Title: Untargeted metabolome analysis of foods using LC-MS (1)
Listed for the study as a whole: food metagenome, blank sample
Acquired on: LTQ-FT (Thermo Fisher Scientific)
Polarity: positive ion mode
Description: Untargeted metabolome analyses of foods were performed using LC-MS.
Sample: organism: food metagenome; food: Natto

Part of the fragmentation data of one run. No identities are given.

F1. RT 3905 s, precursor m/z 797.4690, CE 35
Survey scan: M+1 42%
779.9846 : 41
725.8208 : 42
686.3938 : 50
681.2255 : 42
636.6783 : 100
616.6105 : 33
602.6224 : 63
599.1760 : 63
553.1703 : 18
469.9619 : 52
441.6925 : 14
359.2187 : 14
242.1302 : 14

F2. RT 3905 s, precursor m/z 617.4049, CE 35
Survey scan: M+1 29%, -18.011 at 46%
605.6965 : 7
599.4182 : 37
590.6193 : 3
585.3282 : 100
581.5972 : 1
560.5328 : 2
559.3697 : 3
543.3608 : 5
540.8586 : 2
504.7971 : 1
499.3583 : 8
494.2798 : 17
486.3659 : 2
462.2751 : 6
441.3273 : 8
430.2816 : 3
423.2761 : 7
405.2654 : 2
382.9603 : 2
271.0635 : 3

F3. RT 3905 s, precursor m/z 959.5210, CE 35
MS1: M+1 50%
941.8405 : 21
940.7232 : 18
905.4809 : 57
903.4189 : 26
884.9643 : 45
881.9612 : 82
828.8962 : 100
826.8508 : 43
793.7556 : 100
644.5291 : 21
599.4988 : 50
571.3019 : 28
567.2303 : 20
458.5179 : 38
345.3219 : 47

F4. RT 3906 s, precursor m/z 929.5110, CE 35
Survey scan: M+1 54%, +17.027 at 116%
920.0179 : 100
872.5732 : 61
838.5289 : 27
813.4363 : 15
812.6330 : 50
806.4843 : 36
799.4249 : 60
798.0428 : 71
752.6288 : 88
738.0248 : 20
726.1939 : 23
704.8282 : 50
635.8758 : 37
627.2797 : 25
617.7849 : 31
600.2767 : 15
599.5754 : 21
585.5952 : 61
424.4348 : 26

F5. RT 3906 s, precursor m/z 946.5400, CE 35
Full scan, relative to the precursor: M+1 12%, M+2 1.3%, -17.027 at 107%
841.1519 : 100
829.6379 : 51
792.4510 : 77
791.5091 : 41
740.6082 : 44
723.3555 : 85
682.6877 : 100
626.6175 : 32
512.3699 : 53
493.3318 : 37
440.0774 : 24

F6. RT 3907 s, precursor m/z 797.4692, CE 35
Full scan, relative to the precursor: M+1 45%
779.2386 : 100
762.6328 : 31
709.4691 : 50
692.0787 : 49
670.0609 : 19
616.5245 : 31
599.3015 : 34
558.6224 : 8
523.6028 : 11
441.2090 : 85
364.1875 : 31
282.3134 : 20
243.8937 : 19

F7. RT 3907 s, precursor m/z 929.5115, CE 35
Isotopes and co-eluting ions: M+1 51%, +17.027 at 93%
912.6053 : 100
898.6763 : 19
747.5529 : 49
732.5281 : 14
600.3167 : 18
480.6667 : 37
474.1963 : 33

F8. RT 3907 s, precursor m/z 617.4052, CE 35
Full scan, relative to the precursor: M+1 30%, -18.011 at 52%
599.2998 : 64
588.5958 : 3
585.3065 : 100
561.6944 : 12
537.6248 : 3
519.6043 : 3
494.3421 : 16
485.8533 : 1
468.1985 : 4
458.1838 : 5
451.3190 : 4
435.7612 : 7
425.3167 : 3
423.4490 : 1
398.3433 : 3
379.1885 : 3
371.1460 : 2
355.2006 : 1
338.9708 : 2
336.7662 : 1
247.2904 : 3
245.2465 : 2

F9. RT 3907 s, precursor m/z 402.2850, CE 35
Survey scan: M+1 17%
384.2436 : 100
366.3033 : 83
348.2810 : 8
297.0069 : 2
284.3321 : 2
279.3038 : 4
272.1367 : 3
268.1143 : 2

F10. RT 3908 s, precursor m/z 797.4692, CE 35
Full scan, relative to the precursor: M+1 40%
779.3557 : 33
774.1731 : 61
698.4835 : 100
692.2119 : 76
599.3658 : 50
556.3382 : 83
527.5817 : 60
521.2912 : 23
440.1473 : 73
364.2379 : 55
327.6845 : 41

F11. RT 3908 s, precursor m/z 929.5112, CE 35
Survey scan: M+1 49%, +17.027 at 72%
918.1144 : 18
912.7009 : 26
857.2848 : 9
847.5698 : 7
817.2073 : 9
811.8950 : 6
798.0975 : 12
797.2960 : 21
788.8145 : 18
781.0779 : 8
724.0773 : 5
651.2525 : 8
650.5750 : 7
636.3663 : 6
635.2225 : 9
634.4540 : 8
618.2457 : 26
617.2189 : 35
600.3638 : 69
599.4247 : 100
582.3994 : 6
442.4568 : 28
441.4214 : 59
424.2657 : 12
423.3905 : 18
419.6982 : 6
406.3943 : 22
315.3458 : 5

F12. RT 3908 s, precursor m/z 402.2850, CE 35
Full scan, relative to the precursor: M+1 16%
384.2672 : 100
366.4187 : 77
348.2762 : 7
297.2599 : 2
284.1667 : 2
279.2800 : 3
272.2202 : 3
268.2540 : 1

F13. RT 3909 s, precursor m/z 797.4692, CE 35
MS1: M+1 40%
667.1170 : 33
600.4535 : 100
581.4073 : 12
474.0334 : 15
442.6733 : 10
425.9297 : 30
424.4798 : 17
411.4208 : 19
294.8768 : 33

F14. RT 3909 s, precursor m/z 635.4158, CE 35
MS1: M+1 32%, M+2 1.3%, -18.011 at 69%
623.8015 : 95
619.6989 : 13
600.4662 : 45
592.2106 : 25
565.1655 : 43
537.6989 : 100
521.5369 : 15
520.7968 : 64
506.4105 : 57
504.8547 : 58
493.1812 : 8
460.5102 : 18
453.4713 : 42
443.4557 : 26
432.8627 : 56
423.3108 : 13
420.2365 : 53
392.4025 : 29
388.1954 : 10
372.3397 : 62
355.2200 : 22
196.8434 : 42

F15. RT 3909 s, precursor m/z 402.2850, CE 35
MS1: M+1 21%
384.3358 : 100
366.2933 : 76
348.2289 : 7
297.1328 : 2
284.2402 : 2
279.2358 : 3
272.2549 : 2
268.2570 : 2
261.2733 : 1

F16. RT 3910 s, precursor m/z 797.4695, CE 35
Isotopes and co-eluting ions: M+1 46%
781.0319 : 44
693.5964 : 100
684.8753 : 21
666.4719 : 28
553.5499 : 23
532.7868 : 10
424.5171 : 14
367.8038 : 21
316.3254 : 8

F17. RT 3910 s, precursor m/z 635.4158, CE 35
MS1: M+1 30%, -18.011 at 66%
619.3132 : 21
618.6851 : 55
618.0478 : 100
613.0905 : 35
604.4058 : 12
592.0140 : 26
587.0001 : 96
578.4771 : 16
576.1611 : 10
570.9441 : 16
565.3837 : 29
558.6257 : 11
531.6482 : 13
520.9841 : 38
506.4262 : 12
505.1996 : 16
491.7585 : 12
487.7188 : 8
471.4440 : 26
469.3050 : 34
465.1915 : 33
388.1654 : 26
383.9573 : 39
367.2689 : 16
365.8554 : 19
289.1965 : 29
205.1532 : 17
188.7835 : 24

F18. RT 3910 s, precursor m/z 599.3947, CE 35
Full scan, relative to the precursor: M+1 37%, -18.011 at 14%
581.5387 : 100
580.9350 : 2
563.4278 : 6
487.4102 : 4
441.3889 : 32
431.0726 : 2
423.3563 : 54
421.1675 : 6
419.1718 : 4
405.3480 : 29
403.4444 : 4
383.3621 : 3
379.2887 : 7
365.3607 : 3
363.4086 : 3
351.1337 : 16
329.2239 : 3
293.2606 : 3
269.2876 : 3
255.3168 : 4
247.0717 : 8
245.1275 : 4
229.1793 : 9
217.0931 : 4
215.1410 : 5
203.2451 : 9
201.1830 : 3
189.1880 : 3

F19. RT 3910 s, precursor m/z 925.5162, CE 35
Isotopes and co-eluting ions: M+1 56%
907.2514 : 42
900.0876 : 19
892.6730 : 6
890.6643 : 6
887.5414 : 31
810.6129 : 11
756.0233 : 4
744.2062 : 100
716.3839 : 26
665.4013 : 4
661.3242 : 18
631.6983 : 18
613.8350 : 25
613.1815 : 64
585.3226 : 17
555.6613 : 4
543.0889 : 9
508.1646 : 19
504.5336 : 12
484.4584 : 8
429.2189 : 4
427.4038 : 10
373.1790 : 10

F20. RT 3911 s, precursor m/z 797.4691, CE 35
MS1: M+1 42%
780.6721 : 8
763.6143 : 19
760.3098 : 40
754.1628 : 24
725.5702 : 52
717.5397 : 48
709.7099 : 15
685.3499 : 23
679.5799 : 42
666.4887 : 9
651.5055 : 14
639.9323 : 100
626.3686 : 34
617.8979 : 14
616.8111 : 34
600.4708 : 58
598.5425 : 8
582.4592 : 50
572.3724 : 28
539.4000 : 60
498.8231 : 20
440.8832 : 44
319.8407 : 13
304.1080 : 11
248.0249 : 42
234.2384 : 7

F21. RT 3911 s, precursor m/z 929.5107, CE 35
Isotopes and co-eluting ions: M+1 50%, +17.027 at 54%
885.8836 : 52
800.6765 : 100
750.6672 : 77
558.5440 : 66

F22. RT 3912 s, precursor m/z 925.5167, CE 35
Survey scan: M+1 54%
800.3196 : 58
617.1972 : 100
613.6077 : 96
275.3669 : 69

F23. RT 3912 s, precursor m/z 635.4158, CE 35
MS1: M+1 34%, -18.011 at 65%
619.4714 : 18
618.3102 : 46
600.2817 : 87
591.2394 : 35
521.2108 : 100
519.1242 : 46
505.2175 : 20
471.4285 : 55
331.0087 : 23
328.8877 : 19

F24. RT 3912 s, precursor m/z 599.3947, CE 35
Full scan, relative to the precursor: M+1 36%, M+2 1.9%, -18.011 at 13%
581.4136 : 100
563.3970 : 6
552.8195 : 2
545.4560 : 3
441.3151 : 34
435.2134 : 3
423.4905 : 51
422.8830 : 3
421.3448 : 8
419.3691 : 4
411.2119 : 2
405.3792 : 19
403.3621 : 4
383.2929 : 4
381.4446 : 2
379.1451 : 6
377.1586 : 2
365.1516 : 6
363.2441 : 2
351.2843 : 9
313.2172 : 2
281.3298 : 4
271.2449 : 2
257.1225 : 2
245.2167 : 3
229.2189 : 6
215.1898 : 4
203.1156 : 5

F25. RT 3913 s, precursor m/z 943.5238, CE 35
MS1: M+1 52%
926.6618 : 5
924.8000 : 12
882.1069 : 6
797.0148 : 28
782.4299 : 6
781.3004 : 30
763.8637 : 3
763.0801 : 11
709.6049 : 6
700.3762 : 3
636.3036 : 3
635.0146 : 44
618.1954 : 5
617.2668 : 28
616.5068 : 24
605.1177 : 15
600.2562 : 10
599.2754 : 100
582.4333 : 4
581.5191 : 7
579.1230 : 6
569.1784 : 4
441.3264 : 47
423.3438 : 43
403.1110 : 3
365.4285 : 4
323.2314 : 8
289.1371 : 4

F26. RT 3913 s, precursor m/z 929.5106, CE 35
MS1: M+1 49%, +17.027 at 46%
841.8918 : 100
797.5026 : 25
753.0148 : 36
723.2389 : 29
616.5713 : 57
599.3810 : 69
289.8818 : 44
282.2921 : 26

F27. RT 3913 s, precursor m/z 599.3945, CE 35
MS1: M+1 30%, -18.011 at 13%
581.4344 : 100
563.5298 : 5
487.3370 : 3
473.6757 : 2
441.4026 : 39
423.4141 : 54
419.3824 : 2
411.5030 : 3
407.0607 : 2
405.3539 : 26
391.0439 : 4
383.3439 : 5
381.3908 : 6
379.4327 : 5
365.4034 : 8
363.1539 : 3
351.2307 : 6
332.9380 : 2
281.0939 : 2
271.3219 : 3
261.3279 : 2
255.2179 : 3
247.3013 : 4
231.1998 : 3
229.2805 : 3
227.1213 : 3
217.1018 : 5
215.2394 : 5

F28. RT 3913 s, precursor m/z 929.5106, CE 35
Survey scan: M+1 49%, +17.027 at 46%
916.3268 : 72
913.2180 : 62
814.4828 : 45
808.5739 : 20
800.5215 : 32
799.1499 : 34
797.2142 : 30
788.4076 : 21
725.1240 : 39
715.1683 : 26
709.5491 : 24
669.5148 : 24
658.5119 : 62
652.8597 : 26
637.1752 : 53
620.4281 : 32
619.1953 : 72
618.2105 : 39
601.3583 : 68
600.6476 : 100
589.4495 : 42
492.3503 : 38
461.4374 : 31
443.3910 : 45
425.3420 : 53
424.2457 : 20
423.1140 : 40
377.2997 : 26

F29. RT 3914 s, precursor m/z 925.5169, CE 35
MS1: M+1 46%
743.4548 : 47
613.5858 : 100
427.0342 : 84
320.7411 : 24

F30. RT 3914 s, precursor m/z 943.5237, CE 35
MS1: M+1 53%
926.1168 : 33
914.7411 : 97
904.3566 : 70
900.6733 : 19
879.7452 : 60
878.2440 : 70
873.4551 : 24
827.4382 : 100
813.4540 : 30
796.4506 : 41
778.3694 : 28
746.5814 : 38
742.8998 : 75
641.4117 : 49
630.4467 : 32
600.4568 : 97
599.7474 : 69
543.1358 : 31
458.9977 : 42
431.3541 : 49
325.2083 : 70

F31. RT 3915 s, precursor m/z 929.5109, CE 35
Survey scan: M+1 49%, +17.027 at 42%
737.7338 : 54
703.3303 : 27
441.5279 : 50
440.7212 : 100

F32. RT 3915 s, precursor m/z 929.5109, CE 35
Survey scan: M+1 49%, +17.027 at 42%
912.4998 : 30
722.6290 : 100
664.3975 : 21
497.2373 : 25
479.0308 : 84
439.7075 : 41
346.0096 : 93

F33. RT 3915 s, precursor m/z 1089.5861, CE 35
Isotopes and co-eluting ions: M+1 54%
844.2810 : 100
804.5548 : 95
792.6584 : 91
585.8892 : 56
544.1681 : 92
464.2123 : 34

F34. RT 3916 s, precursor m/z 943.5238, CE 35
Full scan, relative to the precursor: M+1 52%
925.9105 : 3
925.1232 : 13
813.2419 : 11
797.2740 : 58
796.0739 : 6
782.5765 : 9
780.9870 : 38
691.0905 : 7
689.4609 : 5
658.9215 : 12
634.9335 : 17
621.0291 : 9
617.0298 : 93
605.0283 : 21
600.4613 : 22
599.3950 : 59
594.8298 : 14
587.3492 : 7
581.4769 : 24
564.2577 : 11
467.1465 : 7
459.3416 : 4
458.6793 : 6
442.2877 : 20
441.3430 : 100
424.7901 : 19
405.0654 : 9
395.4256 : 18

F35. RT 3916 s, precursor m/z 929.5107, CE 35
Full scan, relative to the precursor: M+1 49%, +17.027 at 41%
710.2059 : 60
708.5347 : 77
446.0881 : 44
319.7977 : 100

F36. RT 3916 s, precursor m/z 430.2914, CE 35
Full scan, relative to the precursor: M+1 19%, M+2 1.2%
412.2810 : 100
394.1309 : 1
384.2808 : 29
313.2460 : 57
287.2752 : 22

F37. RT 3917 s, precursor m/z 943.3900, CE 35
925.8802 : 52
913.4796 : 17
831.4368 : 47
752.9993 : 100

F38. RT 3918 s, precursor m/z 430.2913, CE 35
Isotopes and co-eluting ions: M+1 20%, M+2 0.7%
412.2754 : 100
394.1816 : 2
384.1915 : 32
313.2637 : 58
304.2617 : 1
287.2586 : 24

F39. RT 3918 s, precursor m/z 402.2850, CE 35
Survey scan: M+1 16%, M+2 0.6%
385.8532 : 2
385.2422 : 100
367.3883 : 74
366.2941 : 2
349.2199 : 5
298.2041 : 2
280.3343 : 3
273.2293 : 2
269.1004 : 1

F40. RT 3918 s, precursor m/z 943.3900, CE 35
861.1932 : 52
817.7876 : 27
778.4891 : 27
711.4357 : 100
626.3477 : 39
442.5053 : 26
419.4078 : 49
297.9799 : 89

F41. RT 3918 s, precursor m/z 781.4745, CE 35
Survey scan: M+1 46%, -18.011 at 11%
764.0748 : 9
761.3880 : 100
700.1238 : 32
605.6174 : 58
477.4969 : 27
211.7941 : 27

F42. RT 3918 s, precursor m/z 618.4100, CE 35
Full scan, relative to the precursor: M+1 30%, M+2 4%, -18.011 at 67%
600.6229 : 100
599.2977 : 20
588.1445 : 32
586.3004 : 98
582.6700 : 59
573.2321 : 43
545.4241 : 71
544.2309 : 30
487.3684 : 12
468.0587 : 42
460.4911 : 21
452.7246 : 15
425.6956 : 19
406.9153 : 9
394.0563 : 24
340.0931 : 83
248.2915 : 15
223.1713 : 10

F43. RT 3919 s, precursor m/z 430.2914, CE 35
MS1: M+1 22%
412.2726 : 100
394.2036 : 3
384.2290 : 29
366.2895 : 1
313.2369 : 62
299.2076 : 1
287.2928 : 25
241.2861 : 1

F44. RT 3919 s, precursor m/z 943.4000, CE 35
916.3828 : 19
820.4432 : 68
811.8683 : 100
458.9528 : 40

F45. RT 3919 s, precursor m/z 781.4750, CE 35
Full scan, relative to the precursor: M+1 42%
763.5688 : 48
745.5104 : 33
698.3668 : 59
651.1995 : 39
516.2352 : 100
408.3787 : 36
324.8368 : 75

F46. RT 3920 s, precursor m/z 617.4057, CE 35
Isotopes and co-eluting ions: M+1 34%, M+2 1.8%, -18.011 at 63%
600.3679 : 100
585.2191 : 23
571.2383 : 57
565.2516 : 21
564.6041 : 13
505.2127 : 70
487.2091 : 53
481.6938 : 31
471.3438 : 15
465.4791 : 47
463.3339 : 13
424.0520 : 37
369.1419 : 35
246.2413 : 30
217.1322 : 52

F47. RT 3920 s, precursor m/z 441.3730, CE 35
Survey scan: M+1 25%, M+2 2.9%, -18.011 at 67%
423.4756 : 100
411.3440 : 6
405.1647 : 8
383.3945 : 4
381.0812 : 2
369.2455 : 1
327.1908 : 3
317.1017 : 2
301.1721 : 6
295.3586 : 1
289.2525 : 1
287.2703 : 5
269.3096 : 2
261.3055 : 4
247.0067 : 2
237.1775 : 2
234.9722 : 2
233.1716 : 2
231.0436 : 3
227.1371 : 2
219.1843 : 3
215.1538 : 7
205.0339 : 2
203.2231 : 5
193.1707 : 3
189.0182 : 4
187.0612 : 3
148.9274 : 6

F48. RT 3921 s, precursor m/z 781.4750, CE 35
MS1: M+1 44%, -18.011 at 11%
771.0074 : 100
763.3157 : 87
683.3450 : 72
652.0502 : 21
541.0933 : 44
467.1588 : 70
440.3849 : 24

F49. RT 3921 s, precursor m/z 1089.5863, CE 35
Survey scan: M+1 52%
646.2017 : 100
564.4438 : 64
379.3604 : 42

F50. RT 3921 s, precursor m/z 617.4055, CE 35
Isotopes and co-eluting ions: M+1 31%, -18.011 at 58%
600.4404 : 100
586.5066 : 11
582.5152 : 5
581.5422 : 3
573.8389 : 10
552.6349 : 3
537.3145 : 7
529.1895 : 5
505.2791 : 6
494.3149 : 3
487.4984 : 12
452.2990 : 13
449.3891 : 13
424.1849 : 28
408.7675 : 4
387.0847 : 3
374.1199 : 6
363.4450 : 4
356.1491 : 4
312.2532 : 6
303.0424 : 8
253.1857 : 2
217.1258 : 8

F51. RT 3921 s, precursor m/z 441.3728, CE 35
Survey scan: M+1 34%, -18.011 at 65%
431.9805 : 2
424.0783 : 2
423.4032 : 100
405.4517 : 8
404.7505 : 2
394.7451 : 8
385.4513 : 3
383.3180 : 3
381.3809 : 7
365.4163 : 4
309.3205 : 2
301.1656 : 7
287.2008 : 2
283.1508 : 4
281.2639 : 3
275.2285 : 2
273.1823 : 4
271.1829 : 3
247.1489 : 7
243.1267 : 2
241.2273 : 4
235.2325 : 3
221.1534 : 3
217.1953 : 3
215.2412 : 4
213.0490 : 6
195.0252 : 4
185.0098 : 3
